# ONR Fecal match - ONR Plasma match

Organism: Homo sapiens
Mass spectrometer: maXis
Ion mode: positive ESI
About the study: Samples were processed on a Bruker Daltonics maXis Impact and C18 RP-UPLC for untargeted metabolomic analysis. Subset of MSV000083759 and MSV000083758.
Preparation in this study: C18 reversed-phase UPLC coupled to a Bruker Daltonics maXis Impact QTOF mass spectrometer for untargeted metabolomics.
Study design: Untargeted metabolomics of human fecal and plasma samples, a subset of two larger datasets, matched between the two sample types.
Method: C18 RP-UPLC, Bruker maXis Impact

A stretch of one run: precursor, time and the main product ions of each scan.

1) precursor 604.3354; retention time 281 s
133.0849:22%, 135.0009:6%, 301.1233:6%, 604.3311:100%

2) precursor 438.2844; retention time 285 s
187.1137:5%, 242.0870:6%, 274.2162:100%, 275.2188:18%, 276.2251:9%, 292.2260:27%, 293.2279:5%, 359.2451:5%, 418.2610:10%, 438.2868:99%

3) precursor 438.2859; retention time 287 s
246.2232:4%, 272.2049:6%, 274.2172:77%, 275.2169:15%, 277.2046:4%, 290.2066:3%, 292.2316:12%, 418.2568:3%, 438.2849:100%

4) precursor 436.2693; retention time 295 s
179.1350:2%, 246.2225:2%, 272.2047:2%, 274.2182:8%, 290.2111:36%, 291.2170:6%, 292.2292:4%, 308.2212:11%, 309.2304:3%, 375.2569:2%, 418.2604:7%, 419.2589:3%, 436.2694:100%

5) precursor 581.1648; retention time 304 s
509.2044:3%, 545.1941:11%, 546.1995:3%, 547.1862:6%, 558.0123:2%, 578.3384:3%, 581.1665:100%

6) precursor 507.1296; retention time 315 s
175.1122:7%, 348.2788:7%, 471.1473:14%, 473.1506:11%, 507.1280:100%

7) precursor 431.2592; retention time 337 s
135.1173:8%, 169.0970:5%, 172.0990:7%, 213.1640:5%, 215.1821:9%, 227.1856:7%, 306.2086:6%, 306.2505:7%, 321.2533:15%, 339.2657:17%, 415.3074:6%, 431.2613:100%

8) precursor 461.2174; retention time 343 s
95.0853:5%, 113.0243:7%, 173.0610:10%, 197.0973:30%, 198.1001:7%, 215.1042:60%, 216.1095:9%, 225.1266:33%, 226.1330:9%, 229.1222:7%, 242.1250:5%, 243.1391:23%, 244.1400:6%, 267.1738:100%, 268.1753:9%, 285.1833:40%, 286.1867:10%, 324.2799:4%

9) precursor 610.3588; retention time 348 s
76.0403:7%, 109.1021:5%, 135.0032:3%, 149.1355:4%, 158.0816:5%, 161.1286:4%, 163.1495:5%, 175.1463:4%, 184.0873:4%, 191.1454:4%, 226.1433:4%, 252.1570:4%, 259.2083:4%, 280.1896:6%, 323.2733:26%, 324.2772:8%, 341.2863:41%, 342.2856:17%, 416.3156:100%, 417.3208:33%, 608.3801:6%

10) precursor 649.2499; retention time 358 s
255.1133:2%, 285.1217:3%, 298.1259:3%, 299.1388:100%, 300.1442:26%, 301.1185:6%, 301.1464:5%, 326.1254:14%, 327.1294:7%, 411.1539:3%, 428.1558:10%, 429.1576:3%, 430.1621:3%, 488.2680:2%, 572.2252:2%, 649.2477:9%

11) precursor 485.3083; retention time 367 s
483.2916:17%, 485.3077:100%

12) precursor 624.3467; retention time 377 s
393.9708:3%, 455.9867:2%, 475.9942:3%, 477.9892:5%, 540.0062:12%, 558.0163:4%, 622.0287:100%

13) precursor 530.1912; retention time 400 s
148.0772:5%, 161.1043:5%, 162.0924:10%, 174.0555:3%, 189.0977:5%, 190.0857:4%, 295.1074:12%, 296.0957:4%, 314.1024:5%, 315.0976:4%, 340.1086:3%, 341.1132:100%, 342.1167:32%, 343.1200:8%, 355.2179:4%, 395.1253:6%, 409.1377:6%, 410.1455:7%, 435.1539:4%, 470.1670:3%, 471.1494:4%, 484.1860:4%, 512.1848:10%

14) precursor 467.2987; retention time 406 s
64.9779:3%, 164.9331:3%, 351.1913:3%, 465.2776:12%, 467.2972:100%

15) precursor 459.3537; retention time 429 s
327.1816:5%, 399.1783:10%, 459.3545:100%

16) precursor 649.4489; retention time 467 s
343.2199:7%, 345.2445:4%, 353.1776:6%, 371.1938:5%, 649.4536:100%

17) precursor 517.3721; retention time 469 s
156.9460:3%, 337.2035:3%, 343.2237:19%, 344.2254:4%, 379.1978:3%, 446.2351:5%, 517.3710:100%

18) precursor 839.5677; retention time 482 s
343.2226:3%, 839.5720:100%

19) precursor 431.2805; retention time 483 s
311.2949:100%, 312.2975:20%, 313.3053:6%, 371.1815:4%, 429.3178:8%, 431.2838:20%

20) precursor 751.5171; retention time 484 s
343.2239:1%, 751.5173:100%

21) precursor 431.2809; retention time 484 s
311.2948:100%, 312.3009:29%, 313.3025:5%

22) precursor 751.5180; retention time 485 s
343.2213:1%, 357.2353:1%, 751.5183:100%

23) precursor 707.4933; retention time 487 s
345.2405:2%, 346.2466:1%, 705.4148:1%, 707.4917:100%

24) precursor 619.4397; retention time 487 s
125.9902:3%, 186.9625:2%, 269.9372:4%, 287.9485:4%, 289.9433:6%, 290.9291:3%, 291.9409:3%, 292.9226:3%, 309.9514:3%, 311.9455:3%, 321.2407:3%, 329.9584:4%, 331.9542:9%, 333.9477:3%, 349.9630:3%, 351.9583:7%, 352.9461:3%, 353.9547:5%, 354.9413:3%, 371.9653:3%, 373.9649:4%, 393.9706:21%, 395.9658:4%, 411.9796:2%, 413.9766:12%, 415.9737:14%, 455.9868:18%, 457.9830:5%, 475.9938:23%, 477.9897:36%, 478.9877:4%, 540.0062:97%, 541.0082:9%, 558.0161:32%, 602.0186:3%, 619.4396:100%

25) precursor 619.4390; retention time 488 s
125.9915:3%, 248.9802:2%, 267.9421:3%, 269.9371:5%, 287.9469:4%, 289.9426:6%, 290.9276:3%, 291.9380:3%, 292.9226:2%, 309.9484:2%, 311.9481:3%, 329.9584:3%, 331.9536:9%, 333.9493:3%, 351.9614:8%, 353.9579:4%, 371.9683:2%, 373.9656:3%, 391.9773:3%, 393.9713:18%, 395.9702:3%, 411.9837:2%, 413.9765:11%, 415.9721:13%, 455.9877:15%, 457.9843:6%, 475.9938:21%, 477.9895:38%, 478.9883:3%, 540.0062:96%, 541.0076:9%, 558.0171:30%, 559.0204:3%, 602.0200:2%, 619.4394:100%

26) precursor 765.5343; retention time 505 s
256.8177:2%, 343.2253:1%, 765.5356:100%

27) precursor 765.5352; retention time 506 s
765.5332:100%

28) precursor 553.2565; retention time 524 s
419.1804:9%, 420.1895:3%, 550.6282:25%, 551.6305:14%, 553.2581:100%

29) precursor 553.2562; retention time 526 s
361.2367:7%, 419.1826:6%, 550.6315:33%, 551.6373:9%, 553.2567:100%

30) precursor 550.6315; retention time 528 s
135.0058:5%, 177.0869:6%, 254.8180:6%, 298.3392:6%, 471.3679:5%, 547.3878:5%, 550.6287:100%
